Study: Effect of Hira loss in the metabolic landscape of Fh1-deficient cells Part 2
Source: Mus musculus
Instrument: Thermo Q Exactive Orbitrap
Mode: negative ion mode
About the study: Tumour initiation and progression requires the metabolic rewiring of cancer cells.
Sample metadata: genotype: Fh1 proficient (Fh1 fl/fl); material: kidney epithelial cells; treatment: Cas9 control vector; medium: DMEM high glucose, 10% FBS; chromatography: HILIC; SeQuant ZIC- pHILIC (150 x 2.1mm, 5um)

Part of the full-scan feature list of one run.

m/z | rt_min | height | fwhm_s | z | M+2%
269.103 | 3.70 | 1.1e5 | 10 | - | -
260.129 | 3.70 | 1.0e5 | 18 | - | -
230.115 | 3.70 | 1.0e5 | 13 | - | -
215.093 | 3.70 | 9.8e4 | 18 | - | -
322.989 | 3.70 | 9.7e4 | 10 | - | -
239.040 | 3.70 | 9.1e4 | 11 | - | -
173.057 | 3.70 | 7.6e4 | 14 | - | -
306.058 | 3.72 | 3.5e5 | 11 | - | -
102.056 | 3.72 | 3.4e5 | 72 | - | -
257.078 | 3.72 | 1.2e5 | 22 | - | -
189.077 | 3.72 | 1.0e5 | 20 | - | -
324.987 | 3.72 | 9.4e4 | 8 | - | -
300.146 | 3.72 | 8.3e4 | 10 | - | -
372.105 | 3.74 | 6.1e5 | 13 | 1 | -
91.040 | 3.74 | 5.1e5 | 8 | - | -
103.040 | 3.74 | 2.8e5 | 29 | - | -
204.088 | 3.74 | 1.8e5 | 14 | - | -
410.158 | 3.74 | 1.5e5 | 10 | - | -
201.077 | 3.74 | 1.5e5 | 47 | - | -
413.168 | 3.74 | 8.5e4 | 9 | - | -
73.030 | 3.77 | 6.2e5 | 10 | - | -
223.039 | 3.77 | 2.3e5 | 13 | - | -
245.078 | 3.77 | 1.8e5 | 11 | - | -
342.087 | 3.77 | 8.5e4 | 14 | - | -
128.020 | 3.77 | 7.7e4 | 9 | - | -
374.121 | 3.79 | 2.3e5 | 11 | 1 | -
308.074 | 3.79 | 1.1e5 | 18 | - | -
355.098 | 3.79 | 8.5e4 | 15 | - | -
156.963 | 3.81 | 1.1e5 | 9 | - | -
129.032 | 3.81 | 7.9e4 | 6 | - | -
138.020 | 3.85 | 8.8e5 | 9 | - | -
328.046 | 3.85 | 1.1e5 | 15 | - | -
156.989 | 3.85 | 7.4e4 | 6 | - | -
190.010 | 3.87 | 9.8e4 | 14 | - | -
73.030 | 3.94 | 6.4e5 | 10 | - | -
96.009 | 3.94 | 3.2e5 | 141 | - | -
129.039 | 3.96 | 6.5e5 | 8 | - | -
251.032 | 3.96 | 1.7e5 | 11 | - | -
234.995 | 3.96 | 8.7e4 | 13 | - | -
356.172 | 3.98 | 8.5e4 | 16 | - | -
85.030 | 4.00 | 6.0e5 | 47 | - | -
444.199 | 4.00 | 2.4e5 | 20 | - | -
358.054 | 4.00 | 1.0e5 | 10 | - | -
273.077 | 4.02 | 9.4e5 | 13 | 1 | -
484.164 | 4.02 | 1.5e5 | 13 | - | -
209.949 | 4.02 | 8.8e4 | 9 | - | -
443.032 | 4.02 | 8.2e4 | 8 | - | -
530.180 | 4.04 | 8.0e5 | 16 | 1 | 7
467.184 | 4.04 | 5.1e5 | 19 | 1 | -
226.084 | 4.04 | 1.5e5 | 15 | - | -
124.984 | 4.04 | 1.4e5 | 16 | - | -
449.178 | 4.04 | 8.4e4 | 14 | - | -
569.142 | 4.04 | 8.4e4 | 10 | - | -
247.094 | 4.06 | 2.2e5 | 18 | - | -
424.102 | 4.06 | 1.5e5 | 14 | - | -
300.120 | 4.08 | 2.8e5 | 20 | 1 | -
235.954 | 4.08 | 1.1e5 | 16 | - | -
575.126 | 4.08 | 7.7e4 | 9 | - | -
129.032 | 4.11 | 2.1e5 | 6 | - | -
127.995 | 4.11 | 1.2e5 | 5 | - | -
236.060 | 4.11 | 1.1e5 | 19 | - | -
128.029 | 4.13 | 4.5e5 | 19 | - | -
128.025 | 4.13 | 1.8e5 | 19 | - | -
152.002 | 4.13 | 1.4e5 | 19 | - | -
364.038 | 4.13 | 1.2e5 | 13 | - | -
280.079 | 4.15 | 3.7e5 | 13 | - | -
128.050 | 4.15 | 2.6e5 | 9 | - | -
213.013 | 4.17 | 7.9e5 | 24 | - | -
191.031 | 4.17 | 4.1e5 | 11 | - | -
247.994 | 4.17 | 1.6e5 | 28 | - | -
130.079 | 4.17 | 1.2e5 | 14 | - | -
128.051 | 4.19 | 4.6e5 | 6 | - | -
87.009 | 4.19 | 4.4e5 | 12 | - | -
130.082 | 4.19 | 4.3e5 | 10 | - | -
128.043 | 4.19 | 2.4e5 | 19 | - | -
130.103 | 4.19 | 2.0e5 | 6 | - | -
130.095 | 4.19 | 1.8e5 | 19 | - | -
128.018 | 4.19 | 1.4e5 | 16 | - | -
114.056 | 4.19 | 8.1e4 | 9 | - | -
71.014 | 4.19 | 7.2e4 | 6 | - | -
128.021 | 4.21 | 4.1e5 | 9 | - | -
128.045 | 4.21 | 2.8e5 | 13 | - | -
158.082 | 4.21 | 2.2e5 | 19 | - | -
550.212 | 4.21 | 2.1e5 | 23 | 1 | -
701.237 | 4.21 | 1.5e5 | 21 | 1 | -
135.971 | 4.21 | 1.3e5 | 28 | - | -
84.009 | 4.23 | 4.2e5 | 175 | - | -
340.127 | 4.23 | 2.9e5 | 23 | 1 | -
73.030 | 4.25 | 6.8e5 | 25 | - | -
150.017 | 4.25 | 5.1e5 | 34 | - | -
368.108 | 4.25 | 1.4e5 | 15 | - | -
176.056 | 4.27 | 8.6e5 | 18 | - | -
490.148 | 4.27 | 5.9e5 | 20 | 1 | -
96.970 | 4.27 | 5.9e5 | 195 | - | -
130.082 | 4.27 | 4.6e5 | 13 | - | -
366.167 | 4.27 | 4.0e5 | 18 | 1 | -
226.012 | 4.27 | 1.5e5 | 20 | - | -
82.030 | 4.27 | 1.4e5 | 28 | - | -
295.034 | 4.27 | 1.3e5 | 18 | - | -
126.905 | 4.27 | 1.2e5 | 14 | - | -
130.128 | 4.27 | 1.1e5 | 15 | - | -
130.045 | 4.27 | 1.0e5 | 8 | - | -
459.083 | 4.27 | 9.7e4 | 9 | - | -
138.020 | 4.29 | 8.9e5 | 34 | - | -
430.085 | 4.29 | 3.8e5 | 20 | - | -
641.174 | 4.29 | 2.1e5 | 18 | 1 | -
130.102 | 4.29 | 1.2e5 | 25 | - | -
265.148 | 4.29 | 1.2e5 | 67 | - | -
342.135 | 4.29 | 1.0e5 | 13 | - | -
341.119 | 4.29 | 9.9e4 | 21 | - | -
130.047 | 4.29 | 8.6e4 | 13 | - | -
228.961 | 4.29 | 8.0e4 | 6 | - | -
130.070 | 4.29 | 8.0e4 | 15 | - | -
460.195 | 4.29 | 7.3e4 | 10 | - | -
127.996 | 4.31 | 2.9e5 | 14 | - | -
533.231 | 4.31 | 2.4e5 | 19 | 1 | -
189.088 | 4.31 | 1.7e5 | 23 | - | -
126.056 | 4.31 | 7.9e4 | 31 | - | -
227.961 | 4.33 | 5.4e5 | 16 | - | -
117.019 | 4.33 | 4.6e5 | 38 | - | -
302.001 | 4.33 | 2.9e5 | 18 | - | -
128.076 | 4.33 | 2.8e5 | 14 | - | -
482.176 | 4.33 | 8.1e4 | 5 | - | -
399.019 | 4.33 | 7.9e4 | 19 | - | -
129.032 | 4.36 | 4.8e5 | 8 | - | -
128.052 | 4.36 | 2.0e5 | 11 | - | -
301.042 | 4.36 | 1.6e5 | 26 | - | -
581.109 | 4.36 | 1.1e5 | 11 | - | -
112.999 | 4.36 | 8.4e4 | 16 | - | -
431.088 | 4.36 | 7.8e4 | 6 | - | -
128.022 | 4.38 | 3.9e5 | 11 | - | -
219.186 | 4.38 | 1.4e5 | 187 | - | -
140.986 | 4.38 | 1.1e5 | 15 | - | -
136.040 | 4.38 | 8.6e4 | 37 | - | -
510.246 | 4.38 | 7.9e4 | 15 | - | -
160.062 | 4.40 | 1.3e5 | 15 | - | -
298.141 | 4.40 | 8.9e4 | 14 | - | -
170.028 | 4.40 | 8.4e4 | 8 | - | -
422.219 | 4.40 | 8.1e4 | 14 | - | -
792.540 | 4.42 | 8.1e4 | 6 | - | -
128.072 | 4.44 | 1.1e5 | 62 | - | -
294.120 | 4.44 | 9.5e4 | 13 | - | -
212.018 | 4.44 | 9.1e4 | 23 | - | -
194.082 | 4.44 | 7.4e4 | 11 | - | -
317.079 | 4.46 | 2.8e5 | 35 | - | -
275.089 | 4.46 | 1.5e5 | 8 | - | -
245.114 | 4.46 | 8.7e4 | 13 | - | -
165.077 | 4.48 | 1.7e5 | 13 | - | -
71.014 | 4.48 | 1.0e5 | 19 | - | -
297.071 | 4.50 | 2.8e5 | 13 | 1 | -
253.050 | 4.50 | 2.4e5 | 22 | - | -
190.010 | 4.50 | 1.2e5 | 11 | - | -
97.041 | 4.50 | 7.7e4 | 10 | - | -
195.044 | 4.52 | 1.3e5 | 20 | - | -
146.038 | 4.52 | 1.2e5 | 18 | - | -
146.039 | 4.55 | 1.8e5 | 15 | - | -
130.070 | 4.55 | 8.5e4 | 10 | - | -
124.040 | 4.55 | 8.0e4 | 10 | - | -
178.072 | 4.57 | 6.3e5 | 15 | 1 | -
116.072 | 4.57 | 6.2e5 | 18 | - | -
74.025 | 4.57 | 4.7e5 | 10 | - | -
102.064 | 4.57 | 4.6e5 | 11 | - | -
237.092 | 4.57 | 1.0e5 | 39 | - | -
130.082 | 4.59 | 3.3e5 | 11 | - | -
126.020 | 4.59 | 3.0e5 | 18 | - | -
130.102 | 4.59 | 1.1e5 | 23 | - | -
130.046 | 4.59 | 9.6e4 | 18 | - | -
130.079 | 4.59 | 9.0e4 | 15 | - | -
138.020 | 4.61 | 9.1e5 | 9 | - | -
130.094 | 4.61 | 1.5e5 | 14 | - | -
106.041 | 4.61 | 1.1e5 | 13 | - | -
132.094 | 4.61 | 1.1e5 | 16 | - | -
146.054 | 4.61 | 9.8e4 | 27 | - | -
139.051 | 4.61 | 9.3e4 | 13 | - | -
130.127 | 4.61 | 8.4e4 | 10 | - | -
115.004 | 4.63 | 6.7e5 | 28 | - | -
74.025 | 4.63 | 5.9e5 | 18 | - | -
144.030 | 4.63 | 5.1e5 | 23 | - | -
104.035 | 4.63 | 5.1e5 | 23 | - | -
87.009 | 4.63 | 4.8e5 | 57 | - | -
130.091 | 4.63 | 3.6e5 | 16 | - | -
130.083 | 4.63 | 3.5e5 | 16 | - | -
147.043 | 4.63 | 1.4e5 | 25 | - | -
235.121 | 4.63 | 9.9e4 | 45 | - | -
325.156 | 4.63 | 7.6e4 | 19 | - | -
152.035 | 4.65 | 3.0e5 | 269 | - | -
131.084 | 4.65 | 2.4e5 | 15 | - | -
130.051 | 4.65 | 1.1e5 | 9 | - | -
131.093 | 4.65 | 9.2e4 | 8 | - | -
328.156 | 4.67 | 1.2e5 | 19 | - | -
130.073 | 4.67 | 9.8e4 | 14 | - | -
342.135 | 4.67 | 8.6e4 | 27 | - | -
137.024 | 4.67 | 8.1e4 | 175 | - | -
293.099 | 4.69 | 3.1e5 | 22 | - | -
206.047 | 4.69 | 3.0e5 | 40 | - | -
100.986 | 4.69 | 2.1e5 | 165 | - | -
250.037 | 4.69 | 1.8e5 | 23 | - | -
84.046 | 4.69 | 1.1e5 | 23 | - | -
209.042 | 4.69 | 9.5e4 | 20 | - | -
70.030 | 4.69 | 9.4e4 | 24 | - | -
111.009 | 4.69 | 8.0e4 | 25 | - | -
146.041 | 4.71 | 1.8e5 | 19 | - | -
335.090 | 4.71 | 1.7e5 | 18 | - | -
380.132 | 4.71 | 7.6e4 | 11 | - | -
148.041 | 4.73 | 8.2e5 | 5 | 1 | -
357.134 | 4.73 | 3.2e5 | 24 | 1 | -
315.081 | 4.73 | 2.6e5 | 20 | 1 | -
200.174 | 4.73 | 9.0e4 | 5 | - | -
168.028 | 4.76 | 2.1e5 | 20 | - | -
355.098 | 4.76 | 1.0e5 | 39 | - | -
117.039 | 4.76 | 8.2e4 | 27 | - | -
146.063 | 4.78 | 9.2e4 | 13 | - | -
272.019 | 4.78 | 8.2e4 | 28 | - | -
384.178 | 4.80 | 1.5e5 | 25 | 1 | -
267.074 | 4.80 | 1.3e5 | 18 | - | -
102.064 | 4.82 | 5.1e5 | 14 | - | -
317.079 | 4.82 | 2.7e5 | 18 | - | -
231.024 | 4.82 | 2.3e5 | 19 | - | -
232.026 | 4.82 | 8.9e4 | 21 | - | -
148.050 | 4.84 | 2.9e5 | 24 | - | -
260.129 | 4.84 | 1.0e5 | 47 | - | -
320.011 | 4.84 | 8.9e4 | 15 | - | -
124.991 | 4.86 | 6.1e5 | 16 | - | -
337.088 | 4.88 | 3.1e5 | 19 | - | -
188.036 | 4.88 | 2.7e5 | 19 | - | -
350.121 | 4.88 | 1.4e5 | 13 | - | -
150.048 | 4.88 | 1.1e5 | 15 | - | -
359.070 | 4.88 | 1.0e5 | 16 | - | -
164.039 | 4.88 | 1.0e5 | 15 | - | -
490.110 | 4.88 | 7.9e4 | 11 | - | -
148.050 | 4.90 | 2.5e5 | 13 | - | -
310.130 | 4.90 | 1.2e5 | 62 | - | -
530.164 | 4.90 | 1.0e5 | 10 | - | -
102.064 | 4.92 | 4.6e5 | 9 | - | -
219.098 | 4.92 | 1.8e5 | 23 | - | -
173.082 | 4.92 | 1.3e5 | 47 | - | -
268.003 | 4.92 | 1.1e5 | 18 | - | -
359.132 | 4.95 | 4.3e5 | 15 | 1 | 11
233.021 | 4.95 | 1.9e5 | 13 | - | -
340.132 | 4.95 | 1.5e5 | 18 | - | -
377.080 | 4.95 | 9.4e4 | 11 | - | -
319.077 | 4.97 | 8.7e5 | 15 | 1 | 10
173.057 | 4.97 | 3.4e5 | 20 | - | -
100.041 | 4.97 | 2.5e5 | 24 | - | -
244.094 | 4.97 | 1.8e5 | 23 | - | -
297.095 | 4.97 | 1.7e5 | 13 | 1 | -
115.921 | 4.97 | 1.7e5 | 21 | - | -
244.032 | 4.97 | 7.9e4 | 14 | - | -
121.051 | 4.99 | 5.5e5 | 16 | - | -
322.009 | 4.99 | 5.2e5 | 16 | - | -
467.184 | 4.99 | 1.4e5 | 24 | 1 | -
122.033 | 4.99 | 1.1e5 | 198 | - | -
303.145 | 4.99 | 8.6e4 | 42 | - | -
189.077 | 4.99 | 7.6e4 | 57 | - | -
377.143 | 5.01 | 2.3e5 | 42 | - | -
343.064 | 5.01 | 9.1e4 | 21 | - | -
300.120 | 5.03 | 7.3e4 | 29 | - | -
374.116 | 5.09 | 1.4e5 | 13 | - | -
369.134 | 5.09 | 1.2e5 | 14 | - | -
444.199 | 5.09 | 1.1e5 | 40 | - | -
138.020 | 5.11 | 8.3e5 | 15 | - | -
102.064 | 5.13 | 4.5e5 | 8 | - | -
170.082 | 5.13 | 1.2e5 | 145 | - | -
73.030 | 5.16 | 6.0e5 | 16 | - | -
265.057 | 5.20 | 1.4e5 | 29 | - | -
155.046 | 5.22 | 2.3e5 | 32 | - | -
367.118 | 5.22 | 1.4e5 | 38 | - | -
256.094 | 5.22 | 1.3e5 | 19 | - | -
436.153 | 5.22 | 1.2e5 | 32 | - | -
451.137 | 5.22 | 1.0e5 | 20 | - | -
640.243 | 5.24 | 4.6e5 | 16 | 1 | -
625.259 | 5.24 | 2.7e5 | 21 | 1 | -
306.077 | 5.24 | 2.5e5 | 28 | - | -
225.056 | 5.24 | 2.3e5 | 25 | - | -
288.061 | 5.24 | 1.2e5 | 14 | - | -
244.171 | 5.24 | 1.1e5 | 25 | - | -
244.119 | 5.24 | 1.0e5 | 45 | - | -
85.004 | 5.24 | 7.8e4 | 62 | - | -
851.333 | 5.26 | 1.2e5 | 16 | 1 | -
534.130 | 5.26 | 8.4e4 | 25 | - | -
285.094 | 5.26 | 7.6e4 | 19 | - | -
429.155 | 5.28 | 8.7e5 | 15 | 1 | 4
407.173 | 5.28 | 6.3e5 | 14 | 1 | -
377.048 | 5.28 | 2.4e5 | 15 | - | -
116.051 | 5.28 | 1.9e5 | 19 | - | -
655.227 | 5.28 | 1.4e5 | 14 | 1 | -
273.077 | 5.28 | 9.6e4 | 25 | - | -
301.060 | 5.28 | 8.7e4 | 15 | - | -
222.098 | 5.30 | 1.1e5 | 25 | - | -
203.073 | 5.30 | 1.1e5 | 18 | - | -
225.065 | 5.32 | 6.0e5 | 25 | 1 | -
424.173 | 5.32 | 1.5e5 | 15 | 1 | -
194.906 | 5.32 | 1.4e5 | 92 | - | -
323.042 | 5.32 | 1.2e5 | 23 | - | -
137.036 | 5.32 | 1.1e5 | 76 | - | -
866.317 | 5.32 | 1.0e5 | 15 | 1 | -
226.084 | 5.32 | 9.7e4 | 21 | - | -
255.110 | 5.32 | 8.9e4 | 20 | - | -
205.089 | 5.32 | 7.4e4 | 14 | - | -
138.020 | 5.35 | 8.7e5 | 18 | - | -
73.030 | 5.35 | 6.4e5 | 16 | - | -
204.080 | 5.35 | 8.1e4 | 18 | - | -
274.105 | 5.41 | 1.3e5 | 27 | - | -
113.036 | 5.43 | 4.3e5 | 20 | - | -
392.127 | 5.43 | 1.7e5 | 32 | - | -
157.025 | 5.47 | 8.4e5 | 25 | - | -
414.109 | 5.49 | 7.9e4 | 30 | - | -
73.030 | 5.51 | 5.8e5 | 5 | - | -
87.009 | 5.56 | 4.1e5 | 34 | - | -
389.159 | 5.56 | 1.3e5 | 20 | - | -
378.116 | 5.58 | 7.7e4 | 23 | - | -
180.034 | 5.60 | 4.9e5 | 25 | 1 | 6
73.030 | 5.62 | 5.8e5 | 5 | - | -
492.200 | 5.62 | 8.5e4 | 44 | - | -
309.060 | 5.62 | 7.5e4 | 15 | - | -
260.134 | 5.68 | 1.9e5 | 39 | - | -
146.082 | 5.73 | 3.3e5 | 24 | - | -
401.124 | 5.73 | 7.7e4 | 18 | - | -
470.218 | 5.75 | 1.0e5 | 38 | - | -
73.030 | 5.79 | 6.0e5 | 11 | - | -
106.041 | 5.79 | 9.5e4 | 10 | - | -
458.215 | 5.79 | 8.0e4 | 51 | 1 | -
117.075 | 5.83 | 5.6e5 | 6 | - | -
173.057 | 5.85 | 1.3e5 | 33 | - | -
281.112 | 5.85 | 1.2e5 | 41 | - | -
283.078 | 5.87 | 2.6e5 | 34 | - | -
390.189 | 5.87 | 1.7e5 | 32 | 1 | -
300.009 | 5.87 | 8.6e4 | 54 | - | -
116.067 | 5.92 | 1.3e5 | 14 | - | -
256.060 | 5.92 | 1.1e5 | 23 | - | -
302.007 | 5.92 | 1.0e5 | 33 | - | -
328.156 | 5.92 | 1.0e5 | 40 | - | -
116.080 | 5.94 | 2.4e5 | 107 | - | -
171.066 | 5.98 | 5.1e5 | 71 | - | -
116.929 | 5.98 | 3.1e5 | 94 | - | -
152.996 | 5.98 | 2.3e5 | 33 | - | -
386.183 | 5.98 | 1.7e5 | 30 | 1 | -
222.098 | 5.98 | 7.9e4 | 14 | - | -
98.025 | 6.00 | 6.2e5 | 11 | - | -
175.072 | 6.00 | 3.4e5 | 45 | - | -
144.030 | 6.00 | 8.5e4 | 33 | - | -
233.078 | 6.02 | 6.6e5 | 19 | 1 | -
315.002 | 6.02 | 1.5e5 | 20 | - | -
123.902 | 6.02 | 1.3e5 | 61 | - | -
269.103 | 6.02 | 7.4e4 | 45 | - | -
296.074 | 6.04 | 6.0e5 | 18 | 1 | -
85.030 | 6.04 | 5.6e5 | 44 | - | -
250.037 | 6.04 | 2.2e5 | 88 | - | -
269.055 | 6.04 | 2.0e5 | 15 | - | -
307.167 | 6.04 | 1.3e5 | 47 | - | -
144.067 | 6.04 | 1.1e5 | 48 | - | -
290.030 | 6.04 | 7.9e4 | 56 | - | -
143.046 | 6.06 | 3.9e5 | 18 | - | -
117.069 | 6.06 | 1.1e5 | 18 | - | -
312.012 | 6.06 | 8.9e4 | 51 | - | -
125.036 | 6.06 | 7.4e4 | 30 | - | -
381.204 | 6.08 | 2.6e5 | 38 | 1 | -
116.067 | 6.08 | 2.0e5 | 15 | - | -
325.156 | 6.08 | 8.4e4 | 34 | - | -
316.140 | 6.08 | 7.9e4 | 36 | - | -
171.078 | 6.10 | 1.8e5 | 35 | - | -
313.005 | 6.10 | 1.5e5 | 16 | - | -
116.068 | 6.10 | 1.4e5 | 13 | - | -
215.047 | 6.10 | 1.1e5 | 52 | - | -
467.184 | 6.10 | 1.0e5 | 29 | - | -
239.130 | 6.10 | 9.7e4 | 175 | - | -
173.045 | 6.10 | 8.6e4 | 114 | - | -
271.052 | 6.10 | 7.5e4 | 14 | - | -
377.143 | 6.13 | 3.3e5 | 90 | - | -
123.116 | 6.13 | 2.6e5 | 20 | - | -
403.184 | 6.13 | 2.3e5 | 19 | - | -
380.186 | 6.13 | 8.5e4 | 33 | - | -
105.019 | 6.15 | 4.8e5 | 44 | - | -
118.051 | 6.15 | 2.9e5 | 68 | - | -
172.958 | 6.15 | 2.3e5 | 32 | - | -
201.077 | 6.15 | 1.6e5 | 87 | - | -
343.064 | 6.15 | 1.2e5 | 35 | - | -
95.980 | 6.15 | 9.7e4 | 151 | - | -
223.109 | 6.15 | 8.6e4 | 62 | - | -
421.169 | 6.15 | 8.5e4 | 88 | - | -
76.970 | 6.15 | 7.5e4 | 129 | - | -
206.047 | 6.17 | 3.8e5 | 88 | - | -
170.102 | 6.17 | 1.9e5 | 79 | - | -
272.019 | 6.17 | 1.2e5 | 53 | - | -
73.030 | 6.19 | 6.3e5 | 23 | - | -
165.019 | 6.19 | 3.3e5 | 201 | - | -
342.135 | 6.19 | 1.1e5 | 34 | - | -
168.078 | 6.21 | 9.9e4 | 25 | - | -
260.129 | 6.21 | 9.5e4 | 63 | - | -
98.025 | 6.23 | 6.8e5 | 5 | - | -
355.098 | 6.23 | 2.1e5 | 90 | - | -
294.180 | 6.23 | 1.2e5 | 59 | - | -
85.030 | 6.25 | 6.1e5 | 8 | - | -
73.030 | 6.27 | 6.0e5 | 8 | - | -
102.064 | 6.27 | 4.9e5 | 26 | - | -
87.009 | 6.29 | 4.4e5 | 19 | - | -
268.140 | 6.29 | 8.1e4 | 11 | - | -
138.020 | 6.31 | 8.8e5 | 23 | - | -
116.929 | 6.34 | 3.4e5 | 42 | - | -
78.919 | 6.34 | 3.1e5 | 8 | - | -
